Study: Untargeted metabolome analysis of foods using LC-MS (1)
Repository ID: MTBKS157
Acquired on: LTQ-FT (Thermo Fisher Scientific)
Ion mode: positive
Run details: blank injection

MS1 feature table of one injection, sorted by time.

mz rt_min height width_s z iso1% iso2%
552.434 28.94 3.5e3 11 - - -
424.949 29.09 3.4e3 18 - - -
613.776 29.12 5.4e3 9 - - -
552.406 29.12 3.5e3 15 - - -
394.577 29.12 3.0e3 22 - - -
424.928 29.12 2.9e3 20 - - -
789.159 29.36 3.5e3 25 - - -
552.418 29.36 2.9e3 33 - - -
424.939 29.36 2.8e3 22 - - -
394.588 29.36 2.7e3 24 - - -
392.287 29.43 3.7e3 18 - - -
394.593 29.43 3.3e3 55 - - -
1380.993 29.43 2.8e3 46 - - -
690.542 29.57 4.7e3 40 - - -
789.185 29.57 3.4e3 16 - - -
1381.029 29.67 2.7e3 15 - - -
690.505 29.76 3.1e3 17 - - -
613.804 29.79 5.2e3 21 - - -
424.945 29.85 3.1e3 42 - - -
690.526 29.88 5.1e3 21 - - -
325.210 29.88 2.5e3 24 - - -
789.194 29.98 3.6e3 24 - - -
613.827 29.98 3.4e3 13 - - -
613.790 30.04 3.9e3 11 - - -
613.805 30.10 4.8e3 16 - - -
552.430 30.13 3.8e3 18 - - -
394.596 30.13 2.8e3 35 - - -
424.948 30.13 2.6e3 18 - - -
242.035 30.16 4.3e3 11 - - -
613.836 30.16 3.8e3 9 - - -
789.213 30.16 2.8e3 9 - - -
613.825 30.19 4.2e3 9 - - -
552.445 30.19 3.2e3 13 - - -
1381.022 30.35 2.8e3 15 - - -
552.438 30.38 2.7e3 28 - - -
394.604 30.38 2.6e3 54 - - -
325.210 30.41 2.6e3 15 - - -
613.808 30.60 4.8e3 38 - - -
789.186 30.60 3.5e3 39 - - -
613.798 30.63 4.4e3 15 - - -
